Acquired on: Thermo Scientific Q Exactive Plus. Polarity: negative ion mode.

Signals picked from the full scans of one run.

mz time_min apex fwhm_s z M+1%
303.9917 7.48 1.4e5 4 1 13
267.0623 7.48 1.4e5 3 1 11
186.0561 7.48 1.1e5 4 - -
348.9893 7.48 1.0e5 4 - -
289.0833 7.48 9.5e4 4 1 14
116.0505 7.48 9.4e4 4 - -
348.1931 7.50 2.4e5 3 1 21
713.4206 7.50 1.8e5 3 1 37
89.0245 7.50 1.0e6 6 - -
601.3572 7.52 1.6e5 3 1 32
381.1672 7.52 1.2e5 10 1 20
315.1454 7.53 1.0e5 3 1 15
199.0074 7.53 9.0e4 5 - -
263.1504 7.53 1.1e5 4 1 12
245.0934 7.54 5.5e5 3 1 14
333.0079 7.55 1.2e5 3 1 16
305.1511 7.56 8.3e5 3 1 16
267.0515 7.56 2.6e5 3 1 11
317.1147 7.56 1.6e5 3 1 19
209.0458 7.56 1.1e5 3 1 9
661.3296 7.58 1.3e5 9 1 32
209.0823 7.58 9.6e4 3 - -
146.9661 7.59 5.0e5 4 - -
193.0509 7.59 1.2e5 4 - -
286.1665 7.59 1.0e5 4 - -
317.1512 7.60 1.1e5 5 1 20
361.1300 7.60 1.0e5 3 1 23
740.3930 7.61 2.9e5 3 1 33
255.1243 7.62 1.5e5 3 1 14
637.1416 7.62 2.8e5 3 1 28
374.2090 7.62 1.5e5 5 1 22
415.2026 7.62 1.4e5 3 1 25
737.3820 7.63 5.6e5 6 1 36
567.1368 7.65 1.5e5 3 1 29
259.1191 7.65 1.0e5 5 1 10
89.0245 7.66 9.1e5 5 - -
567.1721 7.66 2.7e5 3 1 32
146.9661 7.67 5.0e5 6 - -
347.1504 7.67 3.0e5 3 1 23
439.2929 7.67 1.4e5 4 1 21
410.1461 7.67 1.4e5 3 1 19
393.1559 7.67 9.6e4 3 1 18
383.1285 7.68 1.1e5 4 1 21
217.1448 7.68 1.0e5 3 1 13
427.2341 7.68 9.9e4 3 1 24
472.2556 7.69 1.3e5 3 1 24
297.0984 7.70 5.3e5 3 1 14
537.1258 7.72 1.1e5 3 1 25
146.9661 7.72 4.6e5 3 - -
303.1354 7.74 2.0e5 4 - -
740.4934 7.74 1.0e5 3 1 49
112.9857 7.75 8.9e5 9 - -
259.1455 7.75 2.1e5 3 1 16
229.1084 7.75 1.3e5 3 1 12
89.0245 7.77 9.3e5 5 - -
146.9662 7.78 5.1e5 4 - -
784.4422 7.78 2.7e5 3 1 37
112.9857 7.80 8.8e5 3 - -
781.4311 7.82 5.3e5 6 1 39
310.1302 7.83 1.8e5 3 1 16
705.3559 7.83 1.2e5 8 1 34
287.6122 7.83 1.1e5 7 2 37
383.1288 7.83 1.0e5 3 - -
144.0456 7.83 4.8e5 2 - -
319.1304 7.86 4.1e5 6 1 17
343.1403 7.86 3.3e5 5 1 18
503.2806 7.86 1.8e5 4 1 27
595.1311 7.86 1.4e5 3 1 35
239.1293 7.86 9.6e4 4 1 16
367.2130 7.88 4.2e5 4 1 21
530.2799 7.88 4.7e5 3 1 31
289.1660 7.91 3.1e5 3 1 16
735.4025 7.91 9.7e5 3 1 37
209.0458 7.91 2.8e5 3 1 10
231.1241 7.93 3.2e5 3 1 10
656.2979 7.93 2.2e5 3 2 81
567.3153 7.93 2.5e5 3 1 31
112.9857 7.95 9.6e5 16 - -
305.1512 7.95 4.1e5 3 1 18
370.1334 7.95 2.1e5 3 1 18
241.1086 7.95 7.8e5 3 1 13
828.4697 7.95 2.6e5 3 1 42
90.1642 7.95 9.8e4 2 - -
422.1761 7.96 1.0e6 3 1 21
146.9661 7.96 5.1e5 10 - -
245.5651 7.96 2.1e5 10 2 21
89.0245 7.97 9.1e5 13 - -
287.1504 7.98 5.8e5 3 1 14
310.1301 7.98 1.7e5 5 1 18
467.1927 7.98 1.5e5 3 1 22
421.1872 7.98 1.0e5 3 1 23
825.4585 7.99 4.8e5 6 1 39
317.1147 7.99 1.1e5 8 1 20
363.1819 7.99 9.7e4 3 1 21
1152.5686 8.00 1.6e5 3 1 62
749.4039 8.00 1.0e5 9 1 36
237.0624 8.04 7.3e5 4 1 4
229.1449 8.04 2.9e5 4 1 13
300.0581 8.04 1.1e5 4 - -
415.1364 8.06 2.2e5 4 1 21
197.0823 8.06 1.1e5 4 - -
341.1246 8.06 5.8e5 3 1 17
167.0716 8.06 4.8e5 3 1 9
145.0872 8.06 3.1e5 6 - -
637.1416 8.06 2.0e5 3 1 31
387.1302 8.08 1.7e5 4 1 17
779.4514 8.08 8.4e5 3 1 40
872.5222 8.10 2.3e5 3 1 35
401.1093 8.10 9.3e4 3 1 23
145.0872 8.11 8.7e5 4 1 7
287.6122 8.11 1.4e5 14 2 28
89.0246 8.12 8.6e5 4 - -
157.0872 8.12 1.2e5 5 - -
609.1469 8.13 3.1e5 4 1 35
359.1254 8.13 2.0e5 3 1 19
325.1661 8.14 5.8e5 3 1 19
869.5112 8.14 3.8e5 7 1 44
838.5177 8.14 1.7e5 3 1 46
319.1303 8.16 4.1e5 4 1 16
269.0460 8.16 1.1e5 3 1 13
275.1406 8.16 1.0e5 3 1 19
146.9661 8.17 5.6e5 7 - -
466.2927 8.17 1.2e5 4 1 28
295.6095 8.17 9.8e4 5 2 32
793.4313 8.18 9.1e4 8 1 39
457.2099 8.18 2.3e5 8 1 26
279.0877 8.18 1.4e5 4 1 14
575.3206 8.20 1.0e5 3 1 28
284.1296 8.21 2.1e5 3 1 20
579.1362 8.21 1.5e5 3 1 27
823.4792 8.23 7.2e5 3 1 39
209.0798 8.23 2.7e5 3 1 9
279.1242 8.23 1.8e5 3 1 16
125.0973 8.23 1.3e5 3 - -
252.5730 8.24 8.3e5 9 2 24
340.2133 8.24 2.2e5 6 1 19
296.6174 8.24 1.0e5 6 2 41
437.1821 8.25 5.5e5 3 1 23
391.1767 8.25 4.3e5 3 1 24
506.1529 8.25 1.3e5 9 1 25
916.5512 8.25 2.2e5 3 1 44
365.2085 8.25 1.2e5 3 1 24
99.9480 8.25 9.1e4 3 - -
303.1354 8.27 6.3e5 5 1 16
609.1470 8.27 3.8e5 3 1 30
259.1456 8.27 2.8e5 3 1 16
146.9662 8.28 5.5e5 2 - -
255.1243 8.29 1.1e5 4 1 14
913.5402 8.29 3.6e5 6 1 42
529.3390 8.29 1.5e5 7 - -
273.1712 8.31 3.4e5 4 1 16
637.1417 8.31 2.0e5 4 1 31
373.1872 8.32 1.3e5 4 1 20
431.2114 8.32 1.1e5 4 1 20
203.1292 8.33 5.0e5 3 1 12
355.1040 8.33 2.9e5 4 1 19
503.2803 8.33 2.4e5 3 1 28
473.2774 8.33 1.8e5 5 1 27
385.1509 8.36 4.9e5 3 1 18
238.0779 8.36 1.4e5 20 - -
269.0460 8.36 1.3e5 3 1 13
575.2714 8.37 1.9e5 3 2 72
867.5318 8.37 5.5e5 3 1 45
239.1293 8.37 1.1e5 7 - -
400.1440 8.38 2.3e5 3 1 20
484.1288 8.38 9.8e4 3 1 26
431.1563 8.39 2.5e5 3 1 20
960.5617 8.39 1.7e5 4 1 43
146.9661 8.40 5.8e5 9 - -
347.1141 8.40 1.6e5 4 1 20
275.1327 8.40 1.2e5 3 - -
579.1361 8.41 1.6e5 4 1 28
323.1504 8.41 1.5e5 4 1 19
306.1199 8.41 9.9e4 7 1 12
445.1906 8.42 2.9e5 4 1 24
241.1450 8.42 2.5e5 4 1 12
343.2131 8.43 2.6e5 6 1 19
285.1712 8.43 1.0e5 4 1 16
957.5507 8.44 3.4e5 6 1 47
417.1594 8.44 5.3e5 3 1 21
314.1404 8.44 1.4e5 4 1 22
287.0566 8.45 3.4e5 4 1 17
135.0454 8.45 1.3e5 6 1 10
486.2538 8.45 1.2e5 3 1 27
173.1186 8.45 1.2e5 3 1 10
445.1358 8.45 1.1e5 4 1 23
501.2648 8.46 1.5e5 3 1 31
146.9662 8.47 6.2e5 7 - -
815.4165 8.47 1.8e5 4 1 38
535.3760 8.48 2.4e5 3 1 34
482.2878 8.48 2.0e5 12 1 28
347.0777 8.49 1.2e5 4 1 18
434.2142 8.49 9.6e4 10 1 19
558.3303 8.50 1.3e5 4 1 30
911.5608 8.52 4.7e5 3 1 44
384.1492 8.52 3.9e5 3 - -
407.1716 8.52 3.0e5 3 1 21
361.1663 8.52 1.7e5 3 1 24
1004.5899 8.52 1.3e5 3 1 49
375.1454 8.53 5.0e5 3 1 23
414.1233 8.53 3.7e5 3 1 21
323.1504 8.53 1.3e5 4 1 23
373.1298 8.55 2.3e5 3 1 21
231.1242 8.55 1.5e5 3 1 12
1001.5787 8.56 2.9e5 6 1 51
445.1906 8.57 2.2e5 4 1 25
609.1470 8.57 9.7e4 4 1 37
287.6122 8.58 1.7e5 10 2 28
530.2798 8.59 6.1e5 3 1 28
429.1770 8.61 4.8e5 3 1 22
399.1300 8.61 2.7e5 5 1 18
466.2351 8.61 2.6e5 3 1 28
364.1804 8.61 2.6e5 4 1 19
563.3818 8.61 1.6e5 3 1 30
512.2693 8.61 1.1e5 6 1 29
332.1410 8.62 2.3e5 4 1 19
955.5712 8.64 4.3e5 3 1 49
1048.6176 8.64 1.2e5 3 1 50
334.1335 8.64 1.2e5 4 1 16
475.1826 8.65 4.5e5 4 1 22
466.2927 8.65 1.9e5 3 1 24
514.2852 8.65 9.5e4 3 1 29
146.9661 8.66 6.0e5 5 - -
536.3235 8.66 1.5e5 3 1 29
343.0860 8.67 6.1e5 4 1 15
273.1712 8.68 4.0e5 3 1 15
255.1143 8.68 2.0e5 4 1 18
347.1616 8.68 2.8e5 3 1 18
1045.6065 8.68 2.4e5 6 1 54
677.2823 8.68 9.3e4 3 1 35
200.1295 8.69 7.6e5 4 1 11
146.9661 8.70 5.6e5 7 - -
413.2007 8.70 3.5e5 3 1 25
266.6069 8.70 1.2e5 8 2 25
489.1619 8.71 1.1e5 3 1 24
288.6201 8.73 9.8e4 7 2 36
466.2351 8.75 3.6e5 4 1 24
569.3337 8.75 1.7e5 3 1 26
155.1080 8.75 1.2e5 4 - -
402.1676 8.75 1.1e5 3 1 26
380.1467 8.76 7.8e5 3 1 18
999.6009 8.76 3.4e5 3 1 52
385.1388 8.76 1.7e5 3 1 17
1092.6251 8.76 9.8e4 3 1 52
319.1668 8.78 6.0e5 4 1 17
257.1664 8.78 3.8e5 4 1 15
365.1723 8.78 3.6e5 4 1 19
301.1563 8.78 1.5e5 4 1 18
466.2928 8.78 1.3e5 3 1 26
605.2988 8.78 1.2e5 4 - -
382.1625 8.78 9.0e4 4 1 12
426.1963 8.79 1.1e5 4 1 30
459.1703 8.80 1.4e5 3 1 22
1089.6141 8.80 2.2e5 6 - -
296.6174 8.80 1.2e5 8 - -
352.1772 8.81 1.0e5 3 1 20
473.2036 8.83 4.1e5 3 1 25
363.1789 8.83 1.5e5 3 1 21
257.1301 8.84 9.3e5 4 1 17
436.2380 8.84 3.2e5 6 1 22
214.8804 8.84 2.8e5 102 - -
443.1566 8.84 2.7e5 4 1 21
331.1306 8.84 2.0e5 4 1 19
582.2726 8.84 1.1e5 3 1 30
241.8994 8.84 1.1e5 102 - -
345.2288 8.84 1.1e5 15 1 20
301.1199 8.84 1.0e5 4 1 21
255.1145 8.84 9.7e4 4 - -
89.0245 8.85 9.4e5 54 - -
1090.6176 8.85 1.2e5 6 - -
199.0979 8.86 1.0e6 5 1 11
146.9662 8.86 5.5e5 4 - -
253.0511 8.86 3.0e5 4 1 16
765.3583 8.86 9.1e4 6 1 50
1119.6614 8.87 1.1e6 3 1 54
519.2089 8.87 6.5e5 3 1 24
187.8613 8.87 2.9e5 101 - -
443.1751 8.87 2.4e5 3 1 25
189.8584 8.87 2.0e5 92 - -
1043.6273 8.88 3.1e5 3 1 54
319.1305 8.88 1.7e5 3 1 18
283.1555 8.89 1.2e5 3 1 16
315.1358 8.90 1.5e5 4 - -
359.1718 8.90 1.3e5 5 1 19
1133.6414 8.91 2.0e5 6 - -
487.2933 8.91 1.5e5 4 1 28
146.9662 8.92 6.0e5 4 - -
297.0985 8.92 2.9e5 3 1 17
457.2100 8.92 1.2e5 3 1 26
403.1404 8.92 1.2e5 5 1 29
533.1884 8.92 1.1e5 4 1 24
245.1399 8.94 2.9e5 5 1 13
319.1668 8.95 6.7e5 4 1 18
257.1665 8.95 3.7e5 4 1 16
365.1723 8.95 3.1e5 4 1 19
301.1564 8.95 1.4e5 4 1 19
382.1625 8.95 9.1e4 4 1 19
257.1301 8.96 8.4e5 5 1 15
146.9662 8.96 5.4e5 3 - -
1134.6449 8.96 1.1e5 6 - -
1163.6890 8.97 8.8e5 3 1 57
815.4167 8.97 1.2e5 7 1 42
229.1086 8.98 2.5e5 3 1 12
1087.6351 8.98 2.4e5 3 1 48
146.9661 9.01 6.0e5 5 - -
333.1462 9.01 4.0e5 3 1 17
517.2296 9.02 3.5e5 3 1 27
319.1304 9.03 1.7e5 3 1 19
380.1467 9.04 8.4e5 3 1 19
385.1385 9.04 2.0e5 3 1 19
402.1675 9.04 1.3e5 3 1 23
358.1334 9.04 1.1e5 3 1 19
487.1827 9.04 2.5e5 3 1 21
271.1556 9.05 9.5e4 4 1 14
563.2350 9.06 9.1e5 3 1 27
1177.6680 9.06 1.4e5 7 1 60
266.6069 9.07 1.4e5 10 2 27
308.1509 9.07 1.0e5 4 1 21
464.1865 9.07 1.0e5 3 1 24
146.9662 9.09 5.9e5 4 - -
343.1767 9.09 5.3e5 3 1 19
373.1298 9.09 2.4e5 4 1 21
1131.6619 9.09 2.3e5 3 1 54
389.1823 9.09 2.0e5 3 1 19
255.1144 9.10 1.0e5 4 1 18
112.9857 9.12 1.1e6 3 - -
521.3240 9.12 2.2e5 3 1 32
815.4165 9.13 4.7e5 3 1 41
305.1512 9.13 1.1e5 3 1 18
577.2146 9.13 1.0e5 7 1 32
435.1666 9.14 2.1e5 3 1 22
487.2377 9.15 5.8e5 3 1 26
345.2287 9.15 2.2e5 6 1 17
337.0393 9.16 2.4e5 4 1 16
494.2449 9.16 1.9e5 3 2 48
631.2779 9.16 9.9e4 3 1 38
267.1243 9.17 2.3e5 3 1 15
514.2849 9.20 6.6e5 3 1 29
466.2927 9.20 4.0e5 5 1 26
398.1647 9.20 3.5e5 5 1 22
1175.6887 9.20 1.6e5 3 1 60
139.1130 9.20 1.5e5 4 1 9
637.2887 9.20 9.2e4 7 - -
146.9662 9.20 6.0e5 10 - -
561.2558 9.20 3.5e5 3 1 27
464.1866 9.20 1.0e5 3 1 23
418.2274 9.20 1.0e5 4 1 29
395.2112 9.21 3.9e5 3 1 20
478.3179 9.21 1.1e5 3 1 34
800.3978 9.23 4.8e5 3 1 43
535.3397 9.23 2.2e5 3 1 33
531.2090 9.23 1.9e5 4 1 25
364.1732 9.23 1.7e5 4 2 40
607.2615 9.24 1.0e6 3 1 29
615.3517 9.24 6.6e5 3 1 35
503.2803 9.24 1.9e5 3 1 24
281.1035 9.24 1.8e5 4 1 15
238.1089 9.24 1.4e5 4 1 15
624.2515 9.24 1.1e5 3 1 37
464.0997 9.25 1.1e5 4 1 23
350.0132 9.25 9.9e4 6 1 12
521.2778 9.25 9.3e4 5 1 32
160.8422 9.26 1.2e5 49 - -
162.8394 9.26 1.1e5 60 - -
727.3768 9.27 4.2e5 8 1 36
445.1908 9.27 1.6e5 4 1 26
427.1802 9.27 1.3e5 4 1 23
371.1143 9.27 1.6e5 3 1 21
353.1038 9.27 9.8e4 3 1 23
285.0410 9.27 9.6e4 4 1 17
429.1959 9.28 3.6e5 4 1 24
373.1299 9.28 3.2e5 3 1 19
431.2120 9.28 1.3e5 3 1 11
621.2409 9.30 1.0e5 7 1 29
619.3145 9.30 7.5e5 4 1 38
500.2697 9.30 7.2e5 3 1 29
377.1250 9.32 9.3e4 3 1 23
567.3182 9.34 9.7e4 4 1 38
101.9810 9.35 1.2e5 38 - -
605.2823 9.36 2.8e5 3 1 34
526.2489 9.36 2.3e5 4 1 34
255.0668 9.37 6.2e5 4 1 16
514.2852 9.38 2.3e5 4 1 29
651.2877 9.39 9.8e5 3 - -
575.2353 9.39 1.6e5 6 1 26
494.3131 9.40 1.3e5 3 1 34
668.2780 9.40 9.7e4 3 1 34
358.1700 9.41 1.6e5 3 1 21
587.2885 9.41 1.1e5 5 1 36
815.4162 9.42 4.1e5 6 - -
385.0935 9.42 1.1e5 4 1 21
649.3359 9.43 2.1e5 3 1 40
674.2814 9.44 1.5e5 9 1 34
445.1908 9.44 1.0e5 3 1 18
234.1139 9.45 7.3e5 4 1 15
816.4200 9.45 1.7e5 6 - -
393.1957 9.45 9.7e4 4 - -
565.3230 9.46 1.5e5 4 1 39
665.2677 9.46 1.2e5 4 - -
283.0615 9.47 9.5e5 3 1 15
